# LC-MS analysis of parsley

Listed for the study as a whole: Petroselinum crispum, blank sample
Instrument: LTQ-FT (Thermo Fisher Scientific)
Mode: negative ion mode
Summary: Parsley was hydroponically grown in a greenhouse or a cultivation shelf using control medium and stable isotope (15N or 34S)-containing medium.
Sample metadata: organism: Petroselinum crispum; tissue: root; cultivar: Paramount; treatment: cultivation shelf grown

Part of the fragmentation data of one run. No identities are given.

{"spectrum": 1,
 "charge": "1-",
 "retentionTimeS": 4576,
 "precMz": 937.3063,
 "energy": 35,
 "productMz": [461.1671, 623.2767, 625.2322, 626.2396, 679.2318, 745.2795, 773.2623, 774.2360, 817.1282, 818.2462],
 "I": [136, 87, 999, 354, 114, 157, 300, 145, 510, 210]}

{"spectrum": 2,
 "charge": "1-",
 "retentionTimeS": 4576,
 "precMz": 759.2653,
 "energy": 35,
 "productMz": [325.2446, 629.9213, 639.3182, 684.7994, 696.5563, 699.1170, 715.3613, 729.0592, 741.0036, 745.0864],
 "I": [999, 89, 199, 77, 76, 84, 314, 139, 66, 176]}

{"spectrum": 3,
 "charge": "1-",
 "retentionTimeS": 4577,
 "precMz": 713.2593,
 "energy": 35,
 "productMz": [369.2740, 370.2809, 505.3441, 506.3314, 507.3137, 520.3312, 537.4736, 538.3807, 539.3917, 699.2834],
 "I": [143, 200, 370, 916, 187, 239, 345, 999, 323, 140]}

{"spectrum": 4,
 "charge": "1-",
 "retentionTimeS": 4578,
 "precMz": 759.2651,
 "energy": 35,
 "productMz": [322.7581, 325.3548, 406.1080, 461.2473, 529.1353, 605.4149, 675.0220, 690.9189, 699.6884, 729.5330],
 "I": [227, 999, 96, 86, 103, 85, 129, 91, 172, 255]}

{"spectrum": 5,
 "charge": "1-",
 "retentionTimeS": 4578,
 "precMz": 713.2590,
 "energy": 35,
 "productMz": [370.2527, 505.2225, 506.3011, 507.3058, 519.2652, 520.3026, 537.3562, 538.3372, 539.4804, 699.3594],
 "I": [139, 368, 788, 215, 104, 253, 392, 999, 269, 156]}

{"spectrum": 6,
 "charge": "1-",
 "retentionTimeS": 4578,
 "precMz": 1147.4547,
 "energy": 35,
 "productMz": [327.0573, 503.4366, 547.5790, 922.9333, 924.3077, 964.5930, 991.1799, 1009.4678, 1013.4729, 1117.1155],
 "I": [397, 238, 299, 217, 266, 200, 501, 999, 253, 579]}

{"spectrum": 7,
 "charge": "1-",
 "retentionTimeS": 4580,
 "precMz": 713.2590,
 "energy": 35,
 "productMz": [369.2146, 370.2350, 505.2950, 506.2692, 507.3945, 520.2808, 537.3547, 538.3196, 539.2516, 699.3046],
 "I": [102, 108, 352, 831, 153, 227, 254, 999, 269, 115]}

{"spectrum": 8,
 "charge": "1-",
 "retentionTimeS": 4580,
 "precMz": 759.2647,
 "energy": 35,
 "productMz": [325.3093, 343.4076, 457.1307, 545.2068, 552.8376, 630.7427, 719.1985, 741.1696, 747.5248, 750.0792],
 "I": [999, 130, 116, 133, 82, 78, 122, 331, 136, 267]}

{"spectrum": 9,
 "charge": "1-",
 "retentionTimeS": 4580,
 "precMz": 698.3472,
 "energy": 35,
 "productMz": [254.0740, 271.2168, 272.0979, 288.0392, 306.2204, 425.3856, 507.5818, 569.4203, 662.4925, 680.3138],
 "I": [600, 181, 999, 70, 359, 748, 64, 109, 73, 364]}

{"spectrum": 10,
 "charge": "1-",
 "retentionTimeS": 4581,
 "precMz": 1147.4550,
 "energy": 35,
 "productMz": [773.1490, 947.3235, 971.1682, 991.2587, 1009.4194, 1017.1934, 1067.9092, 1087.4219, 1103.1592, 1129.1805],
 "I": [454, 236, 999, 207, 428, 198, 435, 789, 713, 262]}

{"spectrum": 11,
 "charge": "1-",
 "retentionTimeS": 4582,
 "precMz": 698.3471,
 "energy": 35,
 "productMz": [210.1597, 254.1776, 271.1172, 272.1616, 288.1637, 306.1448, 425.3833, 568.9282, 569.5302, 680.3853],
 "I": [84, 577, 137, 999, 41, 353, 746, 54, 115, 333]}

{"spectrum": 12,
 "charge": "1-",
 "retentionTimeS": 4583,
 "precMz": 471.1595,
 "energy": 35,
 "productMz": [174.9689, 176.0273],
 "I": [999, 123]}

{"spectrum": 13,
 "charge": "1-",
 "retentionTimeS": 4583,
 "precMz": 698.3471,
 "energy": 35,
 "productMz": [254.0412, 255.0410, 271.3327, 272.1548, 273.0662, 306.1387, 425.2849, 426.4345, 680.3372, 681.4833],
 "I": [688, 105, 232, 999, 227, 494, 482, 463, 223, 166]}

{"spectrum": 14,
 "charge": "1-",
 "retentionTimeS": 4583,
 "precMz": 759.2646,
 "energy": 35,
 "productMz": [307.0286, 325.3391, 326.0864, 329.3922, 488.1182, 562.2992, 596.2495, 600.3611, 717.4703, 742.3173],
 "I": [618, 999, 282, 233, 380, 271, 475, 258, 410, 706]}

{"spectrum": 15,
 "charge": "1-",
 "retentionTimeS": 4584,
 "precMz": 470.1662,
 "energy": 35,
 "productMz": [174.9596, 176.0599],
 "I": [999, 98]}

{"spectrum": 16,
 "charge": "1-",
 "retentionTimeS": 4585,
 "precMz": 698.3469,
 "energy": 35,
 "productMz": [210.1386, 254.0412, 271.1467, 272.1307, 288.0837, 306.1107, 425.3459, 569.2941, 679.3705, 680.3249],
 "I": [61, 641, 229, 999, 57, 370, 721, 174, 61, 233]}

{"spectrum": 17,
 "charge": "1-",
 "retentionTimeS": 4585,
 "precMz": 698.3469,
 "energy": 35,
 "productMz": [254.1011, 255.1631, 271.1578, 272.0934, 273.1414, 306.0781, 425.4369, 426.3201, 569.3928, 681.2498],
 "I": [540, 119, 250, 999, 281, 562, 268, 287, 173, 230]}

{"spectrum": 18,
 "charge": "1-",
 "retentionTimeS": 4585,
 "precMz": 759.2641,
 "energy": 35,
 "productMz": [325.3471, 590.6260, 672.2874, 685.8601, 714.5182, 719.2029, 724.3480, 731.6038, 738.3943, 742.7724],
 "I": [999, 114, 149, 144, 146, 154, 138, 216, 223, 136]}

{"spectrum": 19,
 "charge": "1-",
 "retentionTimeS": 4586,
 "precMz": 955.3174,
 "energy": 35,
 "productMz": [463.1306, 491.2983, 653.0790, 683.2727, 773.3066, 802.6625, 803.2701, 816.2980, 817.3700, 835.2510],
 "I": [311, 433, 66, 289, 232, 115, 999, 82, 156, 737]}

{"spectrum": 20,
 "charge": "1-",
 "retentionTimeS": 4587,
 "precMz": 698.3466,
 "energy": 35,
 "productMz": [254.1369, 271.0949, 272.0965, 273.1408, 306.0955, 307.2231, 425.3926, 426.3274, 569.3391, 570.5240],
 "I": [489, 145, 999, 360, 358, 139, 437, 415, 154, 149]}

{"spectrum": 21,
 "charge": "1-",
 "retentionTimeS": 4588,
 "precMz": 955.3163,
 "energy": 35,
 "productMz": [463.1724, 491.2182, 545.3271, 683.1760, 773.2084, 803.3300, 816.3591, 817.2411, 835.2651],
 "I": [216, 260, 74, 130, 151, 999, 64, 97, 408]}

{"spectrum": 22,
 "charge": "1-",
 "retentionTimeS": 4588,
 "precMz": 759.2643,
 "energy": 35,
 "productMz": [271.9476, 325.1556, 401.2180, 447.1207, 547.3417, 714.6143, 716.2479, 726.9323, 728.3856, 742.1743],
 "I": [486, 612, 691, 419, 454, 379, 979, 514, 370, 999]}

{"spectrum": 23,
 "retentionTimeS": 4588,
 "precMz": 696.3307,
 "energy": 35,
 "productMz": [254.1171, 272.1107, 306.1975, 423.3494, 487.7588, 567.4706, 632.1031, 635.7259, 677.5544, 678.5349],
 "I": [455, 999, 340, 102, 49, 393, 64, 64, 79, 393]}

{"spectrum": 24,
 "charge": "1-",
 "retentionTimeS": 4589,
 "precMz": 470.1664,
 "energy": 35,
 "productMz": [174.9449, 175.9187, 434.2583],
 "I": [999, 185, 56]}

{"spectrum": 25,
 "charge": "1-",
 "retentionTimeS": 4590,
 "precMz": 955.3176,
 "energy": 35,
 "productMz": [463.1118, 491.1916, 545.1118, 653.2919, 683.1943, 773.2436, 803.2932, 816.4330, 817.3499, 835.1828],
 "I": [218, 300, 54, 58, 158, 263, 999, 97, 67, 434]}

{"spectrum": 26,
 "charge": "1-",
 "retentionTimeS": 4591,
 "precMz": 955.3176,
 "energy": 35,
 "productMz": [463.1415, 464.2171, 491.2147, 492.1377, 684.2253, 774.2960, 803.4244, 804.3303, 835.4627, 836.3804],
 "I": [186, 179, 260, 179, 170, 220, 392, 999, 195, 416]}

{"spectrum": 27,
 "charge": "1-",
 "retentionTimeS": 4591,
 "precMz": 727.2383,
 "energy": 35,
 "productMz": [294.9914, 353.1032, 457.1743, 501.2570, 533.2704, 551.2925, 590.6309, 682.3320, 683.5362, 709.3373],
 "I": [124, 100, 120, 999, 322, 913, 130, 103, 147, 200]}

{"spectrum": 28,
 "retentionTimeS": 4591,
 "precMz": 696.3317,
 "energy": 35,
 "productMz": [210.1095, 254.1459, 272.1281, 304.0881, 306.2851, 308.1127, 567.5154, 622.0406, 633.9846, 678.1729],
 "I": [80, 643, 999, 94, 454, 98, 118, 80, 82, 356]}

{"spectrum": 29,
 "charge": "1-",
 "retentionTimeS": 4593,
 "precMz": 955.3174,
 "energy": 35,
 "productMz": [463.1991, 491.2656, 492.2718, 683.1200, 684.2693, 774.1625, 803.1546, 804.2246, 835.1465, 836.3223],
 "I": [175, 290, 190, 82, 115, 289, 269, 999, 114, 460]}

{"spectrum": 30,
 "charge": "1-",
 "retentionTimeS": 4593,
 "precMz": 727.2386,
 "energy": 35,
 "productMz": [353.2221, 368.2218, 395.1527, 409.0710, 501.2012, 519.2875, 533.2592, 551.2603, 682.5815, 709.2701],
 "I": [164, 138, 327, 245, 999, 216, 178, 818, 262, 236]}

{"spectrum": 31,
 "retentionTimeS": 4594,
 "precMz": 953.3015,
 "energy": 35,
 "productMz": [503.2552, 677.2631, 815.3186, 817.1059, 871.5925, 935.2891],
 "I": [77, 58, 999, 50, 67, 54]}

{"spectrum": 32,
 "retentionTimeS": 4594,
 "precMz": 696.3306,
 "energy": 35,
 "productMz": [254.0074, 272.0430, 306.0259, 423.3387, 567.3066, 632.2411, 649.1094, 660.0714, 678.3588, 688.8104],
 "I": [549, 516, 999, 174, 161, 105, 237, 83, 626, 92]}

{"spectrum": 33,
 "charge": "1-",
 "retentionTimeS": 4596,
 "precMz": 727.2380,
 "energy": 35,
 "productMz": [297.1596, 341.2010, 353.2588, 395.2003, 501.2048, 515.3320, 533.3060, 537.2967, 551.3665, 709.2776],
 "I": [133, 148, 167, 237, 845, 204, 155, 150, 999, 213]}

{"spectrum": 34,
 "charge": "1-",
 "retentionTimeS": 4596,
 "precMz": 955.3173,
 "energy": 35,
 "productMz": [463.2783, 464.2007, 491.1574, 492.1235, 684.2614, 774.1234, 803.3118, 804.3500, 817.7657, 836.2740],
 "I": [115, 97, 295, 114, 142, 225, 287, 999, 76, 293]}

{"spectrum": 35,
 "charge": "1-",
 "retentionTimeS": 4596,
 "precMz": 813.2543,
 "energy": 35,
 "productMz": [675.2094, 767.2313, 769.3723],
 "I": [999, 47, 58]}

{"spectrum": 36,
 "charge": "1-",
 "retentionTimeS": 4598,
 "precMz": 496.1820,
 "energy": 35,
 "productMz": [174.9296, 238.1189, 329.1698, 373.2243, 449.8343, 452.2690, 458.2776, 460.2360, 477.7758, 478.5253],
 "I": [999, 69, 92, 102, 90, 126, 104, 122, 64, 72]}

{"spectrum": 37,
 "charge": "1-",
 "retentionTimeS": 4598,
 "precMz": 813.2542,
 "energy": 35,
 "productMz": [675.3244],
 "I": [999]}

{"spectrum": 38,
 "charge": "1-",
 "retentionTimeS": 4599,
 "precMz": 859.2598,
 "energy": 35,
 "productMz": [325.2101, 439.0653, 454.2200, 468.3608, 496.2911, 739.2776, 769.4033, 775.0556, 812.9123, 815.4312],
 "I": [348, 313, 421, 295, 999, 307, 500, 272, 535, 581]}

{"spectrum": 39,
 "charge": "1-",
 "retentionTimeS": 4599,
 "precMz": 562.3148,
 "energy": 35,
 "productMz": [175.0122, 269.1442, 431.2423, 502.3266],
 "I": [74, 330, 85, 999]}

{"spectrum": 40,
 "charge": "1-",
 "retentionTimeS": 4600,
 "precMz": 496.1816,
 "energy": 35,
 "productMz": [174.9912, 373.1721, 407.2661, 432.4404, 436.2297, 454.5081, 458.4286, 460.4291, 478.3366, 481.3554],
 "I": [999, 51, 70, 43, 58, 41, 172, 91, 42, 45]}

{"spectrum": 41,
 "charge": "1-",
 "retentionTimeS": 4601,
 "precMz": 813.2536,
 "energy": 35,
 "productMz": [675.3375],
 "I": [999]}

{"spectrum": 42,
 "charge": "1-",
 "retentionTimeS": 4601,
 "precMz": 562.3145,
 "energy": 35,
 "productMz": [269.1094, 431.2234, 502.3736],
 "I": [318, 86, 999]}

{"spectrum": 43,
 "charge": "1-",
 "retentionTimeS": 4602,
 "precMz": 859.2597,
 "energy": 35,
 "productMz": [520.0576, 600.2892, 643.4727, 650.5646, 723.4003, 798.7306, 815.5334, 836.4427, 840.6614, 841.3317],
 "I": [387, 999, 698, 472, 379, 535, 840, 698, 939, 648]}

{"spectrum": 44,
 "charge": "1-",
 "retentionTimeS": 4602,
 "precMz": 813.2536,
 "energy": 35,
 "productMz": [675.2478, 676.3134],
 "I": [526, 999]}

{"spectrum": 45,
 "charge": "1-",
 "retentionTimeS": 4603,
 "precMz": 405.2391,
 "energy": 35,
 "productMz": [312.2360, 341.3550, 355.2578, 359.2010, 360.2420, 373.3758, 387.3537],
 "I": [98, 46, 318, 182, 42, 73, 999]}

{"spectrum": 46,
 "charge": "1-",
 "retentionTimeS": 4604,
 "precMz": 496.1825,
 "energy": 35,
 "productMz": [174.9526, 237.9370, 389.2852, 433.3173, 435.3782, 449.5432, 451.3833, 458.2953, 477.2820, 478.3897],
 "I": [999, 91, 106, 113, 144, 85, 118, 257, 279, 145]}

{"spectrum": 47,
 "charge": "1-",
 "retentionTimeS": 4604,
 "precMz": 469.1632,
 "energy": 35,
 "productMz": [175.0242, 423.2148, 433.2039, 450.3427, 451.4261],
 "I": [999, 50, 51, 76, 73]}

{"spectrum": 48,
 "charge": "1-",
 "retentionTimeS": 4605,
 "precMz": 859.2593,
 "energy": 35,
 "productMz": [531.1716, 634.3901, 695.3838, 768.3290, 773.5785, 812.8036, 815.2868, 825.5549, 840.6045, 841.3522],
 "I": [986, 813, 652, 418, 664, 837, 999, 384, 483, 478]}

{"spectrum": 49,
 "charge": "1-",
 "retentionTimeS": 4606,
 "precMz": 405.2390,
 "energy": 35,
 "productMz": [312.2892, 355.2694, 359.3072, 373.3080, 387.2939],
 "I": [85, 325, 99, 95, 999]}

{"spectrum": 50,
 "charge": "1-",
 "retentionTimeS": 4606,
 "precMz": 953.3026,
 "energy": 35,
 "productMz": [815.2166],
 "I": [999]}

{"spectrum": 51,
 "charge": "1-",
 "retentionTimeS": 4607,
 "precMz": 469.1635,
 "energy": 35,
 "productMz": [174.9393, 289.2350, 329.2120, 373.0964, 433.1750, 450.3168, 451.3665],
 "I": [999, 62, 51, 48, 45, 79, 54]}

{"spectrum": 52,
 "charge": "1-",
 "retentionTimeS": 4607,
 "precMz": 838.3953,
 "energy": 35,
 "productMz": [254.0561, 272.1275, 531.5884, 565.4464, 742.4872, 747.9842, 778.5864, 779.2118, 794.4193, 800.5777],
 "I": [76, 856, 71, 999, 102, 102, 98, 86, 79, 115]}

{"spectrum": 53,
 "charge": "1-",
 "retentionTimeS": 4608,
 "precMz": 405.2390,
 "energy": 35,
 "productMz": [312.2803, 328.2209, 355.3237, 359.3206, 373.3960, 387.3563],
 "I": [103, 42, 344, 81, 78, 999]}

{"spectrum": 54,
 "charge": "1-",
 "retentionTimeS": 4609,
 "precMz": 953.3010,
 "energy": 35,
 "productMz": [799.4005, 815.2703],
 "I": [72, 999]}

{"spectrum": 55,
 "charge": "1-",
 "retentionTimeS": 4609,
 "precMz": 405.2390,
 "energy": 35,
 "productMz": [313.3291, 355.2618, 356.2961, 360.3163, 361.4016, 374.4055, 387.3184, 388.2954],
 "I": [96, 101, 341, 67, 55, 91, 323, 999]}

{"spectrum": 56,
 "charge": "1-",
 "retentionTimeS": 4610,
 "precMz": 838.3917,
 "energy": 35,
 "productMz": [254.1506, 272.1127, 508.3343, 565.4316, 745.9406, 751.8616, 774.2992, 794.5844, 802.3316, 820.4446],
 "I": [277, 999, 109, 658, 85, 97, 99, 82, 90, 107]}

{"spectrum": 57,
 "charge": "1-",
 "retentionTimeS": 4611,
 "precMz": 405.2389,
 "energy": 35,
 "productMz": [312.2412, 313.2883, 329.3760, 355.3077, 356.3689, 360.4419, 373.3418, 374.3915, 387.2775, 388.3401],
 "I": [105, 73, 47, 298, 225, 64, 80, 47, 999, 676]}

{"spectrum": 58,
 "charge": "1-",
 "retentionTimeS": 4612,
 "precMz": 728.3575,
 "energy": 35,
 "productMz": [272.1578, 288.0710, 306.1570, 502.2849, 552.0804],
 "I": [55, 40, 999, 81, 88]}

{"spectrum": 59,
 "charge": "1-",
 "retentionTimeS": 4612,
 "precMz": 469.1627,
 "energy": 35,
 "productMz": [174.9911, 329.2482, 433.1872, 450.4513, 451.4004],
 "I": [999, 42, 60, 43, 56]}

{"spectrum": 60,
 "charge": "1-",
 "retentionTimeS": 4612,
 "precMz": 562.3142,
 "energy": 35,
 "productMz": [269.0409, 270.1482, 431.1883, 443.2301, 503.1912],
 "I": [999, 69, 199, 47, 591]}

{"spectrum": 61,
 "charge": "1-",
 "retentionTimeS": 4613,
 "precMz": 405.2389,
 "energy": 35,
 "productMz": [312.3009, 313.2529, 355.3320, 356.3210, 360.2284, 373.3274, 374.4240, 387.2711, 388.3068],
 "I": [74, 98, 194, 293, 61, 54, 56, 590, 999]}

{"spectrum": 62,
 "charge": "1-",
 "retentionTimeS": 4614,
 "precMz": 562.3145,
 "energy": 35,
 "productMz": [269.0706, 269.9831, 311.1290, 431.2420, 443.3337, 502.7498, 503.4250],
 "I": [999, 46, 42, 158, 47, 68, 587]}

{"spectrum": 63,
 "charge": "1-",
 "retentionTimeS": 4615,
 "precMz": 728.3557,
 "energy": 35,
 "productMz": [254.1081, 255.2968, 272.1821, 306.1719, 307.1133, 455.4052, 535.3100, 628.1506, 703.6977, 711.2047],
 "I": [168, 49, 70, 999, 143, 50, 51, 41, 46, 133]}

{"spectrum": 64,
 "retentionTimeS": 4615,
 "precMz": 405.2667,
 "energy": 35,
 "productMz": [312.2116, 328.3311, 355.2584, 359.3031, 373.3454, 387.3669],
 "I": [109, 48, 319, 59, 66, 999]}

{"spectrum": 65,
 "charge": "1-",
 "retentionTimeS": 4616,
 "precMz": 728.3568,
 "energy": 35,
 "productMz": [254.0363, 272.0115, 306.1029],
 "I": [94, 43, 999]}

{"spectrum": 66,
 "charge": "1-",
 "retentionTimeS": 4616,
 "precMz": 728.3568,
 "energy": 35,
 "productMz": [306.1389, 307.1446, 535.4178, 553.2844, 560.1547, 639.3257, 667.5776, 711.6451],
 "I": [999, 221, 79, 70, 43, 41, 44, 80]}

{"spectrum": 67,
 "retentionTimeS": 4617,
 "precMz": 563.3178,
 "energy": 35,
 "productMz": [269.1560, 270.2391, 431.2820, 443.1266, 502.5074, 503.2823],
 "I": [999, 59, 203, 56, 69, 440]}

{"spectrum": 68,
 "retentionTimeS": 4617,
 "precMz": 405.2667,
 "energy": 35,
 "productMz": [312.1946, 328.2188, 355.2735, 359.2560, 373.3137, 387.2734],
 "I": [109, 50, 353, 52, 62, 999]}

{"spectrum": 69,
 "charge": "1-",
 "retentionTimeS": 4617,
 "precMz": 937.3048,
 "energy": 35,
 "productMz": [461.1832, 625.2192, 639.2332, 679.2149, 745.3192, 773.3194, 799.3737, 807.8519, 817.2946, 919.6653],
 "I": [121, 999, 101, 189, 196, 369, 512, 100, 445, 83]}

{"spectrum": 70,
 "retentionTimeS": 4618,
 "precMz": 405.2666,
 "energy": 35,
 "productMz": [312.3197, 328.3144, 355.3463, 359.2544, 373.3200, 387.2525],
 "I": [98, 43, 299, 65, 60, 999]}

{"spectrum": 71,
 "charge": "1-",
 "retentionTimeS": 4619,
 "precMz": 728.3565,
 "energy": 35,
 "productMz": [254.1453, 272.2253, 288.2585, 306.0246, 307.1599, 535.3115, 659.6625],
 "I": [41, 79, 42, 999, 157, 155, 51]}

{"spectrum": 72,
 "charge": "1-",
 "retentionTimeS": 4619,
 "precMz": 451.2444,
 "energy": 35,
 "productMz": [253.1957, 375.4136, 391.2065, 405.4583, 407.0606, 408.4276, 413.3171, 429.9896, 433.1482, 434.4959],
 "I": [999, 143, 160, 639, 328, 123, 269, 117, 212, 279]}

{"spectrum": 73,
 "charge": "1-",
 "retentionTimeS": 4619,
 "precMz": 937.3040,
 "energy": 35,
 "productMz": [461.3795, 505.0469, 625.3765, 635.4857, 679.3898, 745.3824, 773.2780, 799.3013, 807.9385, 817.2387],
 "I": [101, 51, 999, 88, 165, 80, 390, 188, 52, 429]}

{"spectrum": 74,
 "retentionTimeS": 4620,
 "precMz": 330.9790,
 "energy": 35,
 "productMz": [285.0902, 313.2781, 314.9542],
 "I": [160, 999, 58]}

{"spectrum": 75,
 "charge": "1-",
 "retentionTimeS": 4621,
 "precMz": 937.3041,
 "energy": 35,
 "productMz": [461.2627, 625.3070, 635.4235, 653.2043, 679.2205, 745.2927, 773.3414, 799.3701, 816.6266, 817.2634],
 "I": [133, 999, 100, 83, 218, 173, 321, 378, 99, 635]}

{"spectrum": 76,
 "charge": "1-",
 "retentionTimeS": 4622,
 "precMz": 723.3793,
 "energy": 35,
 "productMz": [256.1768, 322.9090, 397.3041, 406.1168, 429.3531, 673.2009, 677.1610, 704.9035, 706.1927, 713.9055],
 "I": [66, 67, 143, 59, 75, 136, 999, 180, 57, 71]}

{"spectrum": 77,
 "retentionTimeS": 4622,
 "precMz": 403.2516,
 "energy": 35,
 "productMz": [339.4180, 357.2893, 371.3401, 384.7886, 385.4419],
 "I": [360, 999, 41, 154, 138]}

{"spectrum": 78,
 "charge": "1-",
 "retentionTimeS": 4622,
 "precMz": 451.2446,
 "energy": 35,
 "productMz": [254.2578, 343.2682, 346.9153, 349.4040, 387.3246, 391.3253, 405.3664, 407.3847, 433.0233, 433.9333],
 "I": [434, 192, 189, 147, 146, 400, 999, 606, 340, 184]}

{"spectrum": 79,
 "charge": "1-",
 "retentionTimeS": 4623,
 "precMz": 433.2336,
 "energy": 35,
 "productMz": [274.2400, 306.2479, 357.3205, 389.2991],
 "I": [42, 89, 999, 889]}

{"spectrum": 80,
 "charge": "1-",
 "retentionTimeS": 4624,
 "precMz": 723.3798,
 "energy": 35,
 "productMz": [255.2157, 397.3459, 429.2309, 465.3491, 481.2723, 676.7141, 677.3318, 679.1958, 687.1827, 705.1271],
 "I": [79, 242, 68, 128, 122, 118, 999, 126, 100, 148]}

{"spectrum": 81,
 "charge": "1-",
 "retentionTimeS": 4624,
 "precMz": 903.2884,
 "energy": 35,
 "productMz": [336.0468, 351.2672, 746.1546, 765.0416, 783.4868, 787.3100, 831.3191, 872.9577, 875.3907, 885.8050],
 "I": [177, 999, 86, 104, 137, 117, 110, 81, 148, 116]}

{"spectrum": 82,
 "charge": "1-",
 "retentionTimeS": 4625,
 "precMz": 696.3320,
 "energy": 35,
 "productMz": [254.1991, 272.0601, 306.1844, 383.1902, 423.4453, 567.1954, 627.6962, 633.6675, 652.2564, 660.1102],
 "I": [195, 104, 999, 63, 67, 102, 90, 54, 94, 82]}

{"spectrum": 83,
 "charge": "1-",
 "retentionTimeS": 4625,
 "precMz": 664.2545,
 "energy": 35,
 "productMz": [288.2918, 306.1765, 334.1760, 352.0509, 368.2252, 386.2400, 404.2157, 422.2289, 628.1084, 646.2759],
 "I": [78, 123, 176, 97, 103, 980, 999, 995, 72, 625]}

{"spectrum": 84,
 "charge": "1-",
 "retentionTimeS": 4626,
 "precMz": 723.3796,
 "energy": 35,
 "productMz": [392.2664, 397.1603, 675.2527, 677.2663, 704.6593],
 "I": [54, 73, 83, 999, 64]}

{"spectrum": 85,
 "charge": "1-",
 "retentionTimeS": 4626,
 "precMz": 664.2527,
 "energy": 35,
 "productMz": [287.9551, 306.0835, 333.9950, 352.0581, 368.0496, 386.2541, 404.1586, 422.2164, 628.2492, 646.3088],
 "I": [182, 159, 81, 132, 50, 697, 818, 752, 82, 999]}

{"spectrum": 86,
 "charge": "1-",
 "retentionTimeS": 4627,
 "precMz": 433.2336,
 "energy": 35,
 "productMz": [306.3315, 357.3712, 387.0677, 388.7732, 389.3820],
 "I": [57, 999, 43, 72, 793]}

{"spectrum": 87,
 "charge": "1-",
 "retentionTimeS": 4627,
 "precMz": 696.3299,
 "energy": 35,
 "productMz": [254.0698, 272.0785, 287.9370, 306.1445, 567.3895, 590.3161, 649.6223, 650.3417, 651.9479, 678.0176],
 "I": [41, 174, 45, 999, 44, 91, 76, 65, 71, 102]}

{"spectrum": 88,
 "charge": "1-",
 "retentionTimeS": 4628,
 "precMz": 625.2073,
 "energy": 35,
 "productMz": [367.2496, 447.3696, 460.2910, 461.2356, 472.0616, 487.3190, 491.2097, 492.1805, 505.3250, 610.2299],
 "I": [225, 424, 256, 999, 173, 684, 792, 156, 503, 557]}

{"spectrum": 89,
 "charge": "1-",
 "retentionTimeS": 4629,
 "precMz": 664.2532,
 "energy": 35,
 "productMz": [288.2586, 306.0935, 334.2130, 352.0862, 368.0865, 386.1652, 404.2068, 422.1016, 628.3991, 646.2789],
 "I": [223, 85, 106, 101, 89, 976, 999, 872, 73, 622]}

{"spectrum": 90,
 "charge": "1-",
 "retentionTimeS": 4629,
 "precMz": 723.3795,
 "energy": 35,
 "productMz": [290.2411, 367.3546, 381.4502, 398.3370, 455.3472, 677.4140, 678.2208, 681.1116, 704.1750, 706.2148],
 "I": [59, 85, 60, 47, 60, 217, 999, 162, 71, 104]}

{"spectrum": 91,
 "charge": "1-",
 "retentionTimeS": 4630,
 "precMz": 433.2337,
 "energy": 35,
 "productMz": [306.1574, 357.2972, 389.2856, 401.2635],
 "I": [67, 999, 974, 47]}

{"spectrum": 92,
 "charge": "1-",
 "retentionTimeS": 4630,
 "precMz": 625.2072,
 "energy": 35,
 "productMz": [367.0585, 447.2446, 460.4282, 461.3853, 462.3302, 472.2668, 487.3264, 491.2167, 505.2404, 610.3298],
 "I": [225, 294, 292, 999, 146, 147, 631, 549, 418, 435]}

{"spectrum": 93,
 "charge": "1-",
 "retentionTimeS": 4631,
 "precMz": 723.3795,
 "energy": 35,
 "productMz": [367.3475, 397.0221, 677.2743, 678.3895, 680.5662],
 "I": [58, 63, 999, 928, 49]}

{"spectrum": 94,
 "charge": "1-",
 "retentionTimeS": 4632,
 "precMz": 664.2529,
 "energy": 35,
 "productMz": [291.1084, 368.2883, 386.2320, 387.1671, 404.2373, 405.2592, 422.2516, 423.2025, 621.2964, 647.2062],
 "I": [99, 118, 548, 325, 686, 472, 416, 256, 169, 999]}

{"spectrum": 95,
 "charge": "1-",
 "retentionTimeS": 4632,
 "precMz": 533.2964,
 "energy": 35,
 "productMz": [245.9716, 300.9690, 443.2833, 487.0753, 496.1721, 497.0171, 498.2656, 505.2915, 515.2356, 516.1244],
 "I": [82, 64, 51, 999, 85, 198, 68, 87, 136, 113]}

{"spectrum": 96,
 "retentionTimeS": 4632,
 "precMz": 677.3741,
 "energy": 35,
 "productMz": [235.0585, 252.8726, 279.3076, 287.1453, 397.2702, 415.2356, 613.9645, 659.2932],
 "I": [41, 122, 72, 80, 999, 279, 43, 53]}

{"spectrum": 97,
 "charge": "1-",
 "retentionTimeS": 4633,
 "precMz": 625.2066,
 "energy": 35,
 "productMz": [367.1116, 431.0894, 447.3463, 460.2531, 461.2920, 462.3603, 487.2886, 491.2787, 505.3046, 610.3090],
 "I": [130, 129, 191, 395, 999, 125, 741, 768, 448, 509]}

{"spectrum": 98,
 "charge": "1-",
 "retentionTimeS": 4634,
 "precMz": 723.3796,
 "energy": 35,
 "productMz": [397.1274, 677.2968, 678.3547, 705.4335],
 "I": [51, 999, 659, 46]}

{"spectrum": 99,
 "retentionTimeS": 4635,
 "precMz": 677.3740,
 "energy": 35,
 "productMz": [287.1064, 305.1786, 397.2603, 415.2875],
 "I": [41, 112, 999, 279]}

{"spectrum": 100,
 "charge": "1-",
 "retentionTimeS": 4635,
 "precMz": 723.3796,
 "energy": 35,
 "productMz": [233.0493, 367.1646, 381.3519, 411.1387, 589.1498, 677.4443, 678.3254, 679.3719, 681.3384, 707.2404],
 "I": [190, 823, 217, 174, 505, 267, 616, 999, 794, 200]}

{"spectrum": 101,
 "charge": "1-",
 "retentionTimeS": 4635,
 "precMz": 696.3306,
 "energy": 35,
 "productMz": [306.1736, 306.9648, 313.1080, 352.2722, 489.4433, 503.1548, 651.1754, 653.4003, 661.4003, 679.6844],
 "I": [630, 208, 72, 77, 91, 63, 178, 999, 78, 167]}

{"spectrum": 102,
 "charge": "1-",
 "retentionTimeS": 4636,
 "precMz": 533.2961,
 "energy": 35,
 "productMz": [251.2546, 253.2760, 355.0904, 371.2894, 485.9564, 487.2298, 496.3922, 497.2556, 515.3704],
 "I": [691, 65, 43, 49, 47, 999, 76, 76, 140]}

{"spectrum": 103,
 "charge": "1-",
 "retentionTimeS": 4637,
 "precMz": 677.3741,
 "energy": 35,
 "productMz": [235.0652, 305.2142, 397.2883, 415.2617],
 "I": [78, 57, 999, 455]}

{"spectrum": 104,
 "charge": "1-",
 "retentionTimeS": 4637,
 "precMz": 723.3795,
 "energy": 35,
 "productMz": [292.0406, 308.2376, 366.1896, 367.1757, 398.1140, 411.2014, 588.9291, 679.1613, 681.4586, 708.1782],
 "I": [52, 48, 96, 191, 53, 198, 156, 999, 243, 46]}

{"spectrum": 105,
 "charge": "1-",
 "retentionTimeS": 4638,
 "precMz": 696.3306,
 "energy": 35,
 "productMz": [254.9696, 272.1683, 273.1544, 306.1284, 307.2285, 313.3033, 487.0141, 617.4925, 653.2689, 675.4490],
 "I": [72, 54, 54, 431, 119, 160, 60, 57, 999, 113]}

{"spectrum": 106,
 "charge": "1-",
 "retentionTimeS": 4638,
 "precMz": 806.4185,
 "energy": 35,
 "productMz": [397.1752, 415.2124, 612.0626, 643.2658, 669.9136, 677.3127, 759.8594, 760.7477, 777.4486, 788.4514],
 "I": [214, 84, 154, 192, 107, 443, 999, 222, 246, 133]}

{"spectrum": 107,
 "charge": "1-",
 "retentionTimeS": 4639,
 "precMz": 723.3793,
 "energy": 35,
 "productMz": [308.2448, 352.0576, 366.1656, 367.2478, 411.0719, 589.2606, 677.4361, 678.2651, 679.2376, 681.1956],
 "I": [94, 77, 143, 334, 113, 171, 122, 999, 953, 280]}

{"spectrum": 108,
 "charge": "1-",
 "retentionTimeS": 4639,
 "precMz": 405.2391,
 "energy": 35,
 "productMz": [312.1632, 341.3523, 355.3343, 359.2853, 373.3468, 387.2859],
 "I": [101, 61, 322, 264, 72, 999]}

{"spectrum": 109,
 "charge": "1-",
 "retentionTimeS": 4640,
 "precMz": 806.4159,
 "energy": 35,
 "productMz": [329.3903, 397.2401, 415.3156, 494.2553, 643.1186, 657.6078, 677.3140, 759.4048, 760.4705, 768.4501],
 "I": [139, 449, 137, 123, 127, 102, 999, 489, 224, 184]}

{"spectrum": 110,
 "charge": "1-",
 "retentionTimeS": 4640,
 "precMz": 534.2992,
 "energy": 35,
 "productMz": [251.3026, 252.2853, 460.5267, 488.1458, 490.5806, 496.2383, 498.1637, 499.0840],
 "I": [130, 191, 44, 999, 41, 88, 64, 50]}

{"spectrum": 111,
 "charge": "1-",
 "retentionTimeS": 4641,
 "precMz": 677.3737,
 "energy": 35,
 "productMz": [235.0662, 280.2944, 305.1404, 397.1884, 398.2407, 415.3545, 416.2631, 488.4804, 615.1111, 650.6129],
 "I": [86, 80, 71, 999, 528, 177, 278, 74, 60, 92]}

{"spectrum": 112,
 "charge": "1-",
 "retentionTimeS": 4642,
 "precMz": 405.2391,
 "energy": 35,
 "productMz": [312.2755, 328.3317, 341.3604, 355.3348, 359.2128, 373.2812, 387.3362],
 "I": [115, 43, 50, 286, 245, 92, 999]}

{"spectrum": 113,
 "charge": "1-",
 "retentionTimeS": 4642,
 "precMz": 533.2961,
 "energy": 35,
 "productMz": [251.2386, 252.2300, 253.1715, 254.2228, 276.1091, 382.1743, 443.9164, 487.0916, 488.0917, 498.2263],
 "I": [330, 527, 60, 98, 53, 43, 53, 62, 999, 109]}

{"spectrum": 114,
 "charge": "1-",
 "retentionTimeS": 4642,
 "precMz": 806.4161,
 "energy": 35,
 "productMz": [454.3781, 677.2166, 709.2850, 742.5048, 745.4636, 747.2266, 759.4094, 760.6138, 788.5733, 790.0317],
 "I": [241, 999, 656, 173, 330, 169, 354, 469, 185, 159]}

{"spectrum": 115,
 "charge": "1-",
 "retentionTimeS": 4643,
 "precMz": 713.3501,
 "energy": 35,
 "productMz": [369.3135, 397.2714, 415.3214, 505.1041, 506.0406, 536.8912, 537.5289, 538.5220, 677.2489, 695.3378],
 "I": [87, 999, 449, 283, 97, 134, 414, 82, 309, 134]}

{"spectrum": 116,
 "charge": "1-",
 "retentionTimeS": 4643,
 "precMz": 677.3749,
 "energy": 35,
 "productMz": [279.2789, 305.3338, 397.2416, 398.1537, 415.2920, 416.2807, 489.2488, 634.0169, 635.5677, 655.5353],
 "I": [157, 131, 999, 836, 529, 343, 108, 100, 72, 81]}

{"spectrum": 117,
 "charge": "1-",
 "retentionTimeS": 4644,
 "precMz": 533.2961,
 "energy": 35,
 "productMz": [251.2119, 252.2036, 487.3295, 488.2388, 490.1511, 496.2119, 498.3953, 516.2061],
 "I": [148, 401, 87, 999, 123, 75, 57, 52]}

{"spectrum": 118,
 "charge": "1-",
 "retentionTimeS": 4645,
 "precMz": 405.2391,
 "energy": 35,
 "productMz": [312.1879, 355.2439, 359.1933, 360.4419, 373.3636, 387.2901],
 "I": [118, 290, 344, 46, 87, 999]}
